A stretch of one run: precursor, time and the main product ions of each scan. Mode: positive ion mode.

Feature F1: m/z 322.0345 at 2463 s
|| mass || intensity ||
|| 304.024 || 999 ||
|| 322.035 || 189 ||

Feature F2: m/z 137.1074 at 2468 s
|| mass || intensity ||
|| 72.932 || 110 ||
|| 81.069 || 156 ||
|| 82.109 || 128 ||
|| 93.070 || 147 ||
|| 94.911 || 136 ||
|| 94.977 || 122 ||
|| 96.080 || 123 ||
|| 104.102 || 142 ||
|| 109.065 || 218 ||
|| 110.071 || 371 ||
|| 117.961 || 122 ||
|| 137.107 || 999 ||

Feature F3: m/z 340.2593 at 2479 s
|| mass || intensity ||
|| 210.149 || 164 ||
|| 227.176 || 104 ||
|| 228.159 || 38 ||
|| 267.723 || 99 ||
|| 276.728 || 605 ||
|| 277.230 || 44 ||
|| 322.035 || 89 ||
|| 322.221 || 71 ||
|| 322.249 || 43 ||
|| 331.254 || 999 ||
|| 331.756 || 88 ||

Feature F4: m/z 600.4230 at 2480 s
|| mass || intensity ||
|| 210.149 || 35 ||
|| 244.203 || 33 ||
|| 337.213 || 107 ||
|| 338.216 || 139 ||
|| 354.240 || 66 ||
|| 355.242 || 92 ||
|| 356.227 || 59 ||
|| 454.348 || 96 ||
|| 455.331 || 40 ||
|| 472.358 || 123 ||
|| 563.402 || 101 ||
|| 564.385 || 269 ||
|| 565.388 || 51 ||
|| 581.411 || 999 ||
|| 582.390 || 388 ||
|| 582.423 || 141 ||
|| 583.398 || 153 ||
|| 600.424 || 879 ||

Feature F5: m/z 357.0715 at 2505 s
|| mass || intensity ||
|| 209.165 || 40 ||
|| 227.175 || 55 ||
|| 241.155 || 45 ||
|| 242.139 || 85 ||
|| 268.995 || 40 ||
|| 283.717 || 48 ||
|| 284.210 || 70 ||
|| 291.199 || 51 ||
|| 297.697 || 42 ||
|| 322.035 || 43 ||
|| 329.161 || 92 ||
|| 337.212 || 48 ||
|| 338.216 || 123 ||
|| 338.735 || 141 ||
|| 347.249 || 233 ||
|| 347.740 || 999 ||
|| 348.225 || 305 ||
|| 348.730 || 42 ||

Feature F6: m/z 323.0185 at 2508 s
|| mass || intensity ||
|| 223.039 || 21 ||
|| 251.034 || 189 ||
|| 295.024 || 229 ||
|| 305.028 || 169 ||
|| 323.019 || 999 ||

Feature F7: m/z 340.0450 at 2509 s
|| mass || intensity ||
|| 210.149 || 256 ||
|| 227.176 || 184 ||
|| 228.159 || 49 ||
|| 267.723 || 63 ||
|| 276.728 || 999 ||
|| 290.707 || 119 ||
|| 291.209 || 37 ||
|| 307.202 || 104 ||
|| 321.217 || 43 ||
|| 322.035 || 70 ||
|| 322.249 || 54 ||
|| 323.042 || 36 ||
|| 330.246 || 47 ||
|| 330.738 || 145 ||
|| 331.254 || 779 ||
|| 331.742 || 54 ||

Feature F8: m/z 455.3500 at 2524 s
|| mass || intensity ||
|| 209.165 || 213 ||
|| 210.149 || 57 ||
|| 210.168 || 207 ||
|| 211.152 || 55 ||
|| 226.191 || 69 ||
|| 227.195 || 69 ||
|| 327.284 || 33 ||
|| 336.228 || 73 ||
|| 337.232 || 225 ||
|| 418.326 || 77 ||
|| 436.336 || 999 ||
|| 437.339 || 51 ||
|| 455.350 || 999 ||

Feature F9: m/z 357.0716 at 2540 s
|| mass || intensity ||
|| 209.165 || 50 ||
|| 210.149 || 45 ||
|| 227.175 || 56 ||
|| 242.139 || 70 ||
|| 247.119 || 367 ||
|| 283.718 || 92 ||
|| 292.723 || 79 ||
|| 311.150 || 211 ||
|| 329.161 || 999 ||
|| 333.252 || 92 ||
|| 338.216 || 170 ||
|| 338.245 || 63 ||
|| 339.145 || 398 ||
|| 339.276 || 105 ||
|| 347.249 || 394 ||
|| 347.738 || 387 ||
|| 347.756 || 162 ||
|| 348.241 || 121 ||

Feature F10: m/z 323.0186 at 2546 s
|| mass || intensity ||
|| 251.034 || 50 ||
|| 295.024 || 67 ||
|| 304.024 || 995 ||
|| 305.028 || 105 ||
|| 323.019 || 999 ||

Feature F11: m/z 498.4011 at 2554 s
|| mass || intensity ||
|| 255.170 || 97 ||
|| 272.197 || 47 ||
|| 336.228 || 46 ||
|| 337.212 || 318 ||
|| 354.239 || 211 ||
|| 355.223 || 192 ||
|| 369.217 || 53 ||
|| 372.250 || 48 ||
|| 382.234 || 150 ||
|| 454.292 || 51 ||
|| 455.323 || 55 ||
|| 463.292 || 65 ||
|| 471.353 || 71 ||
|| 481.302 || 544 ||
|| 481.339 || 999 ||
|| 482.286 || 123 ||
|| 482.318 || 53 ||
|| 482.344 || 122 ||

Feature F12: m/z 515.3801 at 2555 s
|| mass || intensity ||
|| 242.139 || 104 ||
|| 272.197 || 136 ||
|| 273.200 || 170 ||
|| 274.203 || 101 ||
|| 337.212 || 198 ||
|| 338.216 || 354 ||
|| 339.219 || 457 ||
|| 355.242 || 146 ||
|| 356.244 || 197 ||
|| 357.229 || 175 ||
|| 382.234 || 190 ||
|| 383.237 || 432 ||
|| 383.963 || 999 ||
|| 384.240 || 748 ||
|| 469.331 || 276 ||
|| 470.313 || 704 ||
|| 487.339 || 187 ||
|| 497.324 || 455 ||

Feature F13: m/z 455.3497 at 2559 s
|| mass || intensity ||
|| 209.165 || 208 ||
|| 210.149 || 54 ||
|| 210.168 || 195 ||
|| 211.152 || 54 ||
|| 226.191 || 68 ||
|| 227.195 || 64 ||
|| 327.284 || 32 ||
|| 336.228 || 73 ||
|| 337.232 || 222 ||
|| 418.326 || 72 ||
|| 436.336 || 936 ||
|| 437.340 || 63 ||
|| 455.350 || 999 ||

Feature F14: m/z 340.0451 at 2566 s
|| mass || intensity ||
|| 210.149 || 260 ||
|| 227.176 || 176 ||
|| 228.160 || 47 ||
|| 255.170 || 267 ||
|| 267.723 || 47 ||
|| 276.728 || 999 ||
|| 290.707 || 44 ||
|| 307.202 || 46 ||
|| 322.035 || 112 ||
|| 322.249 || 59 ||
|| 323.196 || 43 ||
|| 330.738 || 44 ||
|| 331.254 || 680 ||

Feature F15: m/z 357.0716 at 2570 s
|| mass || intensity ||
|| 209.165 || 124 ||
|| 226.144 || 160 ||
|| 227.176 || 133 ||
|| 240.123 || 166 ||
|| 242.139 || 547 ||
|| 247.119 || 148 ||
|| 290.706 || 156 ||
|| 291.209 || 121 ||
|| 322.035 || 109 ||
|| 329.161 || 433 ||
|| 338.216 || 280 ||
|| 338.734 || 120 ||
|| 339.145 || 140 ||
|| 339.215 || 213 ||
|| 347.249 || 491 ||
|| 347.738 || 999 ||
|| 347.757 || 389 ||
|| 348.242 || 769 ||

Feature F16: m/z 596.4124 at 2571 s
|| mass || intensity ||
|| 210.148 || 71 ||
|| 337.212 || 286 ||
|| 352.224 || 84 ||
|| 353.208 || 96 ||
|| 353.256 || 97 ||
|| 354.239 || 205 ||
|| 355.223 || 165 ||
|| 371.266 || 157 ||
|| 451.328 || 300 ||
|| 452.310 || 135 ||
|| 469.333 || 85 ||
|| 481.338 || 150 ||
|| 495.355 || 90 ||
|| 506.106 || 363 ||
|| 551.165 || 730 ||
|| 561.360 || 143 ||
|| 578.390 || 999 ||
|| 579.374 || 635 ||

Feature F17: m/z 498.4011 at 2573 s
|| mass || intensity ||
|| 244.204 || 43 ||
|| 337.213 || 134 ||
|| 338.217 || 170 ||
|| 354.240 || 93 ||
|| 355.243 || 120 ||
|| 371.303 || 39 ||
|| 382.235 || 320 ||
|| 383.239 || 999 ||
|| 383.277 || 31 ||
|| 453.344 || 280 ||
|| 470.372 || 80 ||
|| 471.368 || 46 ||
|| 480.328 || 490 ||
|| 481.340 || 354 ||

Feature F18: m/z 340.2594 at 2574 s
|| mass || intensity ||
|| 210.149 || 265 ||
|| 227.176 || 176 ||
|| 228.160 || 53 ||
|| 255.170 || 623 ||
|| 267.723 || 41 ||
|| 276.728 || 999 ||
|| 277.229 || 56 ||
|| 322.035 || 222 ||
|| 322.249 || 51 ||
|| 323.196 || 42 ||
|| 331.254 || 687 ||
|| 331.755 || 38 ||

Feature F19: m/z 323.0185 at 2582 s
|| mass || intensity ||
|| 223.039 || 19 ||
|| 251.034 || 178 ||
|| 295.024 || 225 ||
|| 305.028 || 156 ||
|| 323.019 || 999 ||

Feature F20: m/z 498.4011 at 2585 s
|| mass || intensity ||
|| 241.155 || 113 ||
|| 255.170 || 76 ||
|| 259.202 || 73 ||
|| 272.197 || 45 ||
|| 337.212 || 384 ||
|| 339.218 || 46 ||
|| 354.239 || 160 ||
|| 355.224 || 129 ||
|| 369.238 || 432 ||
|| 382.234 || 132 ||
|| 383.237 || 113 ||
|| 384.240 || 186 ||
|| 467.323 || 401 ||
|| 481.304 || 220 ||
|| 481.339 || 999 ||
|| 482.286 || 78 ||
|| 482.319 || 113 ||
|| 482.345 || 118 ||

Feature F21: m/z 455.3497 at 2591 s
|| mass || intensity ||
|| 209.165 || 227 ||
|| 210.149 || 60 ||
|| 210.168 || 216 ||
|| 211.152 || 55 ||
|| 226.191 || 72 ||
|| 227.195 || 68 ||
|| 327.284 || 37 ||
|| 336.228 || 76 ||
|| 337.232 || 218 ||
|| 418.326 || 76 ||
|| 436.336 || 918 ||
|| 437.339 || 96 ||
|| 455.349 || 999 ||

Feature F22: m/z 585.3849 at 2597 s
|| mass || intensity ||
|| 196.135 || 31 ||
|| 210.150 || 38 ||
|| 245.188 || 40 ||
|| 323.199 || 223 ||
|| 337.214 || 198 ||
|| 341.209 || 72 ||
|| 355.225 || 171 ||
|| 422.304 || 45 ||
|| 439.331 || 47 ||
|| 471.357 || 87 ||
|| 549.369 || 561 ||
|| 550.372 || 90 ||
|| 567.379 || 999 ||
|| 568.382 || 240 ||
|| 585.389 || 524 ||

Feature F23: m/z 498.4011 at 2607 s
|| mass || intensity ||
|| 244.203 || 63 ||
|| 255.172 || 57 ||
|| 337.214 || 144 ||
|| 338.217 || 158 ||
|| 354.240 || 145 ||
|| 355.243 || 109 ||
|| 371.303 || 68 ||
|| 372.251 || 82 ||
|| 382.236 || 331 ||
|| 383.239 || 999 ||
|| 450.322 || 189 ||
|| 451.331 || 48 ||
|| 453.168 || 86 ||
|| 453.345 || 926 ||
|| 466.294 || 50 ||
|| 470.370 || 62 ||
|| 480.330 || 492 ||
|| 481.341 || 602 ||

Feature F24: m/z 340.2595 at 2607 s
|| mass || intensity ||
|| 210.149 || 247 ||
|| 227.176 || 165 ||
|| 228.160 || 51 ||
|| 267.723 || 31 ||
|| 276.728 || 999 ||
|| 277.230 || 44 ||
|| 322.035 || 161 ||
|| 330.246 || 71 ||
|| 330.749 || 67 ||
|| 331.254 || 674 ||

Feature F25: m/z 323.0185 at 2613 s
|| mass || intensity ||
|| 251.034 || 76 ||
|| 295.024 || 101 ||
|| 304.024 || 607 ||
|| 305.028 || 75 ||
|| 323.019 || 999 ||

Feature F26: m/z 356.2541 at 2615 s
|| mass || intensity ||
|| 210.149 || 50 ||
|| 227.176 || 37 ||
|| 228.159 || 33 ||
|| 241.155 || 52 ||
|| 282.194 || 78 ||
|| 283.717 || 277 ||
|| 284.219 || 77 ||
|| 292.231 || 33 ||
|| 337.212 || 54 ||
|| 338.216 || 51 ||
|| 339.219 || 48 ||
|| 347.249 || 999 ||
|| 347.751 || 409 ||

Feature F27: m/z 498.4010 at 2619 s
|| mass || intensity ||
|| 255.171 || 107 ||
|| 272.198 || 51 ||
|| 337.214 || 309 ||
|| 354.240 || 170 ||
|| 355.225 || 210 ||
|| 371.267 || 45 ||
|| 372.251 || 87 ||
|| 382.236 || 140 ||
|| 383.965 || 42 ||
|| 384.241 || 54 ||
|| 453.346 || 38 ||
|| 454.292 || 43 ||
|| 471.353 || 66 ||
|| 481.305 || 361 ||
|| 481.341 || 999 ||
|| 482.287 || 114 ||
|| 482.321 || 75 ||
|| 482.345 || 230 ||

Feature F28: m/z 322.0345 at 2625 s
|| mass || intensity ||
|| 304.024 || 999 ||
|| 322.035 || 170 ||

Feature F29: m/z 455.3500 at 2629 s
|| mass || intensity ||
|| 209.165 || 217 ||
|| 210.149 || 50 ||
|| 210.168 || 201 ||
|| 211.152 || 50 ||
|| 226.191 || 69 ||
|| 227.195 || 66 ||
|| 327.284 || 35 ||
|| 336.228 || 72 ||
|| 337.232 || 224 ||
|| 418.326 || 76 ||
|| 436.336 || 999 ||
|| 437.339 || 84 ||
|| 455.349 || 993 ||

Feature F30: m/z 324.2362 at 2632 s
|| mass || intensity ||
|| 178.159 || 38 ||
|| 224.042 || 49 ||
|| 226.144 || 50 ||
|| 227.147 || 52 ||
|| 251.034 || 265 ||
|| 252.037 || 664 ||
|| 278.045 || 34 ||
|| 279.029 || 141 ||
|| 295.024 || 263 ||
|| 296.027 || 999 ||
|| 306.030 || 273 ||
|| 306.226 || 150 ||
|| 324.236 || 517 ||

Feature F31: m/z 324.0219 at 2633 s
|| mass || intensity ||
|| 98.096 || 52 ||
|| 161.132 || 22 ||
|| 178.159 || 79 ||
|| 195.186 || 32 ||
|| 223.039 || 33 ||
|| 226.144 || 180 ||
|| 251.034 || 399 ||
|| 252.037 || 23 ||
|| 288.196 || 24 ||
|| 295.024 || 520 ||
|| 296.028 || 35 ||
|| 305.028 || 248 ||
|| 305.222 || 591 ||
|| 324.022 || 999 ||

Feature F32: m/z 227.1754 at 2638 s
|| mass || intensity ||
|| 100.112 || 40 ||
|| 120.024 || 32 ||
|| 164.145 || 75 ||
|| 210.168 || 999 ||

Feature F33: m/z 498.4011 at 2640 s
|| mass || intensity ||
|| 266.177 || 36 ||
|| 279.983 || 34 ||
|| 337.213 || 99 ||
|| 351.063 || 33 ||
|| 354.239 || 101 ||
|| 355.228 || 43 ||
|| 369.241 || 80 ||
|| 383.238 || 105 ||
|| 453.169 || 58 ||
|| 453.346 || 999 ||
|| 470.372 || 49 ||
|| 480.078 || 42 ||
|| 480.356 || 138 ||
|| 481.341 || 534 ||
|| 498.406 || 46 ||

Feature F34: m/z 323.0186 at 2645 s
|| mass || intensity ||
|| 161.133 || 40 ||
|| 251.034 || 85 ||
|| 295.024 || 112 ||
|| 304.024 || 216 ||
|| 305.028 || 46 ||
|| 305.222 || 999 ||
|| 323.019 || 731 ||

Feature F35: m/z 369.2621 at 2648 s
|| mass || intensity ||
|| 210.149 || 105 ||
|| 227.175 || 53 ||
|| 228.160 || 34 ||
|| 268.154 || 52 ||
|| 296.725 || 154 ||
|| 297.227 || 32 ||
|| 305.730 || 527 ||
|| 306.232 || 116 ||
|| 337.212 || 309 ||
|| 339.252 || 55 ||
|| 350.066 || 113 ||
|| 351.069 || 411 ||
|| 351.252 || 99 ||
|| 360.257 || 999 ||
|| 360.758 || 273 ||

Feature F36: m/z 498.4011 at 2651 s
|| mass || intensity ||
|| 255.170 || 126 ||
|| 337.212 || 320 ||
|| 354.239 || 221 ||
|| 355.223 || 213 ||
|| 369.218 || 93 ||
|| 369.236 || 65 ||
|| 370.242 || 111 ||
|| 371.266 || 58 ||
|| 372.249 || 75 ||
|| 382.233 || 164 ||
|| 391.743 || 65 ||
|| 471.349 || 72 ||
|| 471.376 || 78 ||
|| 481.302 || 373 ||
|| 481.338 || 999 ||
|| 482.284 || 103 ||
|| 482.318 || 109 ||
|| 482.344 || 194 ||

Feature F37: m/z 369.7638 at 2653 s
|| mass || intensity ||
|| 210.149 || 108 ||
|| 227.176 || 59 ||
|| 228.159 || 37 ||
|| 268.154 || 45 ||
|| 296.725 || 149 ||
|| 297.227 || 37 ||
|| 305.730 || 528 ||
|| 306.232 || 140 ||
|| 337.212 || 391 ||
|| 339.252 || 53 ||
|| 351.069 || 516 ||
|| 351.252 || 93 ||
|| 351.754 || 35 ||
|| 360.257 || 999 ||
|| 360.758 || 311 ||

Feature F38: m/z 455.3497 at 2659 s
|| mass || intensity ||
|| 209.165 || 212 ||
|| 210.149 || 56 ||
|| 210.168 || 206 ||
|| 211.152 || 54 ||
|| 226.191 || 73 ||
|| 227.195 || 65 ||
|| 327.284 || 35 ||
|| 336.228 || 79 ||
|| 337.232 || 220 ||
|| 418.326 || 76 ||
|| 436.336 || 970 ||
|| 437.339 || 75 ||
|| 455.349 || 999 ||

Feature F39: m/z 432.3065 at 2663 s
|| mass || intensity ||
|| 208.953 || 43 ||
|| 210.951 || 48 ||
|| 318.922 || 47 ||
|| 319.925 || 41 ||
|| 320.919 || 226 ||
|| 321.922 || 62 ||
|| 322.917 || 145 ||
|| 332.197 || 39 ||
|| 386.087 || 128 ||
|| 387.091 || 999 ||
|| 396.051 || 48 ||
|| 413.993 || 47 ||
|| 414.079 || 500 ||
|| 415.065 || 51 ||

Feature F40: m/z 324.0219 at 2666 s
|| mass || intensity ||
|| 223.039 || 55 ||
|| 251.034 || 612 ||
|| 295.024 || 801 ||
|| 305.028 || 158 ||
|| 324.022 || 999 ||

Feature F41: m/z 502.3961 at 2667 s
|| mass || intensity ||
|| 337.211 || 137 ||
|| 422.349 || 110 ||
|| 424.199 || 109 ||
|| 444.338 || 361 ||
|| 444.839 || 230 ||
|| 457.031 || 362 ||
|| 457.147 || 168 ||
|| 458.010 || 155 ||
|| 458.098 || 986 ||
|| 459.101 || 272 ||
|| 483.966 || 126 ||
|| 484.070 || 213 ||
|| 484.241 || 109 ||
|| 484.297 || 676 ||
|| 484.323 || 999 ||
|| 485.077 || 999 ||
|| 485.305 || 297 ||
|| 490.378 || 107 ||

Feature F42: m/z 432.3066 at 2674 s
|| mass || intensity ||
|| 208.953 || 88 ||
|| 210.950 || 175 ||
|| 241.154 || 51 ||
|| 318.922 || 151 ||
|| 320.919 || 999 ||
|| 322.916 || 746 ||
|| 333.975 || 37 ||
|| 334.212 || 49 ||
|| 336.230 || 64 ||
|| 387.089 || 42 ||
|| 388.093 || 215 ||
|| 402.148 || 53 ||
|| 414.987 || 842 ||
|| 415.072 || 99 ||
|| 415.208 || 109 ||
|| 415.802 || 64 ||
|| 423.768 || 38 ||
|| 424.428 || 37 ||

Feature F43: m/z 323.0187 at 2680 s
|| mass || intensity ||
|| 223.039 || 11 ||
|| 251.034 || 120 ||
|| 295.024 || 157 ||
|| 304.024 || 297 ||
|| 305.028 || 47 ||
|| 305.222 || 79 ||
|| 323.019 || 999 ||

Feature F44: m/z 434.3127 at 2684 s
|| mass || intensity ||
|| 166.159 || 200 ||
|| 202.107 || 262 ||
|| 209.165 || 926 ||
|| 210.149 || 226 ||
|| 226.191 || 274 ||
|| 284.187 || 157 ||
|| 320.918 || 193 ||
|| 322.916 || 310 ||
|| 325.296 || 345 ||
|| 326.280 || 615 ||
|| 334.728 || 999 ||
|| 336.227 || 268 ||
|| 337.210 || 176 ||
|| 384.736 || 438 ||
|| 402.146 || 270 ||
|| 416.210 || 265 ||
|| 417.106 || 424 ||
|| 417.322 || 671 ||

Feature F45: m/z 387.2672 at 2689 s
|| mass || intensity ||
|| 210.150 || 38 ||
|| 227.177 || 43 ||
|| 228.161 || 39 ||
|| 242.177 || 36 ||
|| 337.214 || 443 ||
|| 355.225 || 331 ||
|| 369.241 || 999 ||

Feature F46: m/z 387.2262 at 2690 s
|| mass || intensity ||
|| 210.149 || 42 ||
|| 227.176 || 44 ||
|| 228.160 || 43 ||
|| 242.175 || 37 ||
|| 337.212 || 458 ||
|| 355.223 || 326 ||
|| 369.238 || 999 ||

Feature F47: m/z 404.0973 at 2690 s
|| mass || intensity ||
|| 227.148 || 68 ||
|| 244.174 || 100 ||
|| 246.190 || 66 ||
|| 258.191 || 66 ||
|| 269.780 || 62 ||
|| 332.119 || 190 ||
|| 337.206 || 140 ||
|| 345.126 || 116 ||
|| 368.227 || 66 ||
|| 386.066 || 116 ||
|| 386.087 || 101 ||
|| 386.131 || 245 ||
|| 386.237 || 999 ||
|| 387.115 || 93 ||
|| 394.771 || 113 ||
|| 395.196 || 80 ||
|| 395.278 || 270 ||
|| 395.779 || 66 ||

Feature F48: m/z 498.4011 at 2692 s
|| mass || intensity ||
|| 255.171 || 138 ||
|| 337.214 || 371 ||
|| 354.241 || 275 ||
|| 355.225 || 247 ||
|| 371.268 || 69 ||
|| 372.251 || 83 ||
|| 382.236 || 236 ||
|| 391.746 || 138 ||
|| 392.247 || 78 ||
|| 454.292 || 109 ||
|| 454.348 || 76 ||
|| 463.294 || 92 ||
|| 481.265 || 65 ||
|| 481.304 || 895 ||
|| 481.341 || 999 ||
|| 481.382 || 82 ||
|| 482.287 || 156 ||
|| 482.345 || 351 ||

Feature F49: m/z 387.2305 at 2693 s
|| mass || intensity ||
|| 337.214 || 312 ||
|| 355.225 || 303 ||
|| 369.240 || 999 ||

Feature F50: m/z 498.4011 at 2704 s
|| mass || intensity ||
|| 173.157 || 34 ||
|| 191.010 || 33 ||
|| 337.158 || 41 ||
|| 337.211 || 85 ||
|| 338.211 || 39 ||
|| 354.240 || 72 ||
|| 371.301 || 40 ||
|| 380.178 || 30 ||
|| 383.237 || 42 ||
|| 387.243 || 48 ||
|| 453.345 || 999 ||
|| 470.042 || 39 ||
|| 470.374 || 69 ||
|| 480.355 || 141 ||
|| 481.341 || 432 ||
|| 489.359 || 41 ||

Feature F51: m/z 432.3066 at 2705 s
|| mass || intensity ||
|| 166.128 || 66 ||
|| 210.950 || 76 ||
|| 249.068 || 68 ||
|| 270.236 || 67 ||
|| 289.150 || 67 ||
|| 304.013 || 71 ||
|| 318.921 || 83 ||
|| 320.919 || 999 ||
|| 322.916 || 843 ||
|| 336.228 || 153 ||
|| 356.123 || 69 ||
|| 387.245 || 102 ||
|| 388.091 || 319 ||
|| 414.986 || 88 ||
|| 415.076 || 104 ||
|| 415.209 || 130 ||
|| 424.233 || 113 ||
|| 424.736 || 121 ||

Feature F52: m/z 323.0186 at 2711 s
|| mass || intensity ||
|| 223.039 || 12 ||
|| 251.034 || 123 ||
|| 295.024 || 162 ||
|| 304.024 || 232 ||
|| 305.028 || 38 ||
|| 305.222 || 48 ||
|| 323.019 || 999 ||

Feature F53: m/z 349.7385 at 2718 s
|| mass || intensity ||
|| 277.202 || 134 ||
|| 282.194 || 253 ||
|| 282.696 || 59 ||
|| 291.199 || 235 ||
|| 291.701 || 88 ||
|| 303.040 || 42 ||
|| 304.024 || 107 ||
|| 321.051 || 149 ||
|| 322.035 || 999 ||
|| 331.071 || 37 ||
|| 340.733 || 608 ||
|| 341.235 || 247 ||
|| 344.254 || 31 ||

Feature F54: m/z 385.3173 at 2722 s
|| mass || intensity ||
|| 226.144 || 73 ||
|| 234.178 || 57 ||
|| 240.159 || 74 ||
|| 241.155 || 40 ||
|| 334.728 || 281 ||
|| 335.197 || 37 ||
|| 335.229 || 89 ||
|| 350.067 || 38 ||
|| 353.207 || 873 ||
|| 357.711 || 91 ||
|| 358.212 || 62 ||
|| 366.715 || 403 ||
|| 367.092 || 92 ||
|| 367.222 || 228 ||
|| 368.077 || 999 ||
|| 368.218 || 31 ||
|| 368.254 || 92 ||
|| 376.271 || 106 ||

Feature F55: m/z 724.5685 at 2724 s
|| mass || intensity ||
|| 337.214 || 89 ||
|| 344.255 || 38 ||
|| 355.224 || 45 ||
|| 484.386 || 62 ||
|| 498.368 || 85 ||
|| 563.381 || 41 ||
|| 580.410 || 93 ||
|| 581.393 || 57 ||
|| 584.438 || 46 ||
|| 594.425 || 125 ||
|| 608.404 || 197 ||
|| 611.486 || 73 ||
|| 671.453 || 48 ||
|| 680.461 || 68 ||
|| 681.495 || 270 ||
|| 689.463 || 195 ||
|| 694.477 || 49 ||
|| 707.472 || 999 ||

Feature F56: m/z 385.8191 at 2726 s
|| mass || intensity ||
|| 350.066 || 113 ||
|| 353.207 || 110 ||
|| 367.216 || 54 ||
|| 368.077 || 999 ||

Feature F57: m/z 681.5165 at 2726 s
|| mass || intensity ||
|| 209.165 || 33 ||
|| 210.169 || 17 ||
|| 326.281 || 27 ||
|| 327.285 || 23 ||
|| 336.229 || 46 ||
|| 337.232 || 42 ||
|| 435.334 || 101 ||
|| 436.338 || 201 ||
|| 437.341 || 28 ||
|| 452.361 || 20 ||
|| 453.365 || 37 ||
|| 454.348 || 30 ||
|| 553.452 || 24 ||
|| 563.401 || 19 ||
|| 644.496 || 20 ||
|| 662.506 || 177 ||
|| 663.510 || 67 ||
|| 681.519 || 999 ||

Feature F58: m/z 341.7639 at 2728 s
|| mass || intensity ||
|| 209.165 || 50 ||
|| 210.149 || 390 ||
|| 211.152 || 226 ||
|| 212.156 || 39 ||
|| 227.175 || 193 ||
|| 228.159 || 70 ||
|| 228.179 || 166 ||
|| 229.163 || 61 ||
|| 268.726 || 56 ||
|| 276.728 || 226 ||
|| 277.229 || 963 ||
|| 277.731 || 999 ||
|| 278.232 || 118 ||
|| 331.756 || 312 ||
|| 332.257 || 663 ||
|| 332.759 || 71 ||

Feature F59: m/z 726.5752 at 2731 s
|| mass || intensity ||
|| 337.212 || 57 ||
|| 338.216 || 54 ||
|| 499.368 || 77 ||
|| 564.386 || 32 ||
|| 581.412 || 62 ||
|| 582.395 || 34 ||
|| 584.456 || 44 ||
|| 595.392 || 34 ||
|| 608.401 || 32 ||
|| 609.406 || 183 ||
|| 612.488 || 35 ||
|| 664.483 || 34 ||
|| 670.458 || 71 ||
|| 681.461 || 80 ||
|| 682.494 || 158 ||
|| 690.464 || 135 ||
|| 708.474 || 999 ||

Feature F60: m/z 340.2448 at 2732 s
|| mass || intensity ||
|| 210.149 || 330 ||
|| 227.176 || 238 ||
|| 228.160 || 62 ||
|| 267.723 || 46 ||
|| 276.728 || 999 ||
|| 277.230 || 286 ||
|| 331.254 || 671 ||
|| 331.756 || 218 ||

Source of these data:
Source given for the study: environmental samples
Mass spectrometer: LTQ Orbitrap Velos Pro
Treatment: DBNPA biocide
Material: stream water
Health: hydraulic fracturing impacted
Microcosm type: abiotic
Time: day 0
Setting: Alex Branch stream
Study: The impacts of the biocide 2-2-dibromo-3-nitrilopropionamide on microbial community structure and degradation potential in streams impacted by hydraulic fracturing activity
